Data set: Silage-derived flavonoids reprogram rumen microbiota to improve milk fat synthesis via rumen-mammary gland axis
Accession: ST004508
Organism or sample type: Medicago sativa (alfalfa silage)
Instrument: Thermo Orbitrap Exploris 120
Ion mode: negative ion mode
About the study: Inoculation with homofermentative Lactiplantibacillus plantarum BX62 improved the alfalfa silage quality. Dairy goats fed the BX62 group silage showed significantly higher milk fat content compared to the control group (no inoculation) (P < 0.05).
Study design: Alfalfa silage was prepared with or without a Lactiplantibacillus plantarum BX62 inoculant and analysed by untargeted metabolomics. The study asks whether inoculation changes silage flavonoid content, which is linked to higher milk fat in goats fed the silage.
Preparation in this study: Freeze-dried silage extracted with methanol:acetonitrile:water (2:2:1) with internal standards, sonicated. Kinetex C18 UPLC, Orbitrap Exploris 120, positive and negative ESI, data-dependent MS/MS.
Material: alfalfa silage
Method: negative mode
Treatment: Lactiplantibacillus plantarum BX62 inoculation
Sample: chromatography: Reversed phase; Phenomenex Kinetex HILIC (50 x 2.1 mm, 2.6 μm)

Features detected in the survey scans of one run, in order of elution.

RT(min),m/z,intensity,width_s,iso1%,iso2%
3.99,529.265,1.0e6,8,-,-
4.00,641.380,6.8e6,3,43,35
4.00,227.164,5.2e6,3,14,-
4.00,227.070,4.4e6,3,16,-
4.00,447.095,3.4e6,5,20,-
4.00,313.165,2.4e6,4,-,-
4.00,459.204,1.2e6,5,-,-
4.00,405.204,1.1e6,5,-,-
4.01,955.491,5.5e6,5,56,-
4.01,549.378,3.0e6,3,37,-
4.01,287.164,2.5e6,3,-,-
4.01,695.435,2.2e6,4,41,-
4.01,303.087,2.0e6,3,-,-
4.01,545.360,1.8e6,4,34,46
4.01,678.396,1.6e6,3,79,-
4.01,330.175,1.5e6,4,48,-
4.01,809.932,1.4e6,3,58,-
4.01,483.222,1.2e6,7,-,-
4.01,465.321,1.2e6,6,-,-
4.01,634.388,3.0e6,3,76,-
4.01,475.225,2.4e6,4,49,-
4.01,498.246,2.3e6,4,-,-
4.01,569.404,2.1e6,4,-,-
4.01,853.453,1.2e6,6,-,-
4.01,411.131,1.1e6,6,-,-
4.01,797.467,1.1e6,4,-,-
4.02,371.243,7.0e6,4,23,-
4.02,387.237,3.9e6,3,22,-
4.02,370.186,2.0e6,3,-,-
4.02,259.190,1.9e6,6,-,-
4.02,699.349,1.2e6,4,43,-
4.02,459.185,1.2e6,4,-,-
4.02,737.411,1.0e6,3,67,-
4.02,257.138,9.8e5,4,-,-
4.02,550.251,4.8e6,5,64,-
4.02,343.167,4.7e6,3,22,28
4.02,751.388,4.1e6,5,45,18
4.02,423.274,2.6e6,3,27,-
4.02,73.709,2.0e6,4,-,-
4.02,338.172,9.8e5,4,-,-
4.03,295.024,6.6e6,3,17,-
4.03,299.185,3.0e6,3,-,-
4.03,663.875,1.9e6,3,-,-
4.03,809.393,1.8e6,4,48,-
4.03,707.883,1.6e6,3,-,-
4.03,392.255,1.4e6,3,-,-
4.03,421.116,1.2e6,5,-,-
4.04,340.211,6.9e6,3,21,-
4.04,501.232,1.3e6,8,-,-
4.04,498.747,1.1e6,6,-,-
4.04,491.219,7.0e6,4,57,-
4.04,239.164,6.0e6,4,15,-
4.04,326.232,3.4e6,3,27,-
4.04,295.190,1.6e6,7,-,-
4.04,299.149,1.4e6,3,-,-
4.04,461.111,1.3e6,5,-,-
4.04,557.238,1.2e6,5,50,-
4.04,337.237,1.1e6,6,-,-
4.05,367.105,5.2e6,6,15,-
4.05,400.305,1.5e6,3,-,-
4.05,475.268,1.1e6,10,-,-
4.05,449.253,1.1e6,7,-,-
4.06,297.206,5.1e6,3,19,-
4.06,809.431,4.9e6,6,52,-
4.06,367.224,2.0e6,3,-,-
4.06,442.317,1.8e6,3,27,-
4.06,783.451,1.2e6,3,40,-
4.06,349.214,2.9e6,3,21,-
4.06,517.316,1.5e6,3,32,-
4.06,394.243,1.4e6,3,-,-
4.06,266.021,1.4e6,3,-,-
4.06,527.230,1.2e6,7,-,-
4.06,413.253,1.0e6,22,-,-
4.07,257.081,2.5e6,3,-,-
4.07,939.455,2.5e6,4,55,27
4.07,243.159,1.4e6,3,-,-
4.07,211.133,4.3e6,3,13,-
4.07,427.734,1.3e6,4,44,-
4.08,273.076,1.9e6,5,-,-
4.08,343.248,1.4e6,8,-,-
4.09,709.451,3.5e6,3,38,-
4.09,141.016,2.6e6,25,-,-
4.09,535.265,1.5e6,4,60,-
4.09,682.415,5.7e6,3,41,-
4.09,355.248,4.7e6,14,-,-
4.09,374.196,3.1e6,4,27,-
4.09,381.159,2.5e6,7,24,60
4.09,533.383,1.8e6,2,33,-
4.09,408.178,1.6e6,7,-,-
4.09,581.286,1.5e6,7,-,-
4.09,72.156,1.1e6,4,-,-
4.10,269.081,6.7e6,4,19,-
4.10,342.227,5.0e6,3,18,-
4.10,360.217,3.3e6,3,24,-
4.10,794.444,2.2e6,3,83,-
4.10,929.633,1.2e6,2,69,-
4.10,421.258,1.1e6,12,-,-
4.10,273.170,1.0e6,5,-,-
4.11,403.269,2.5e6,3,23,-
4.11,121.029,2.3e6,11,-,-
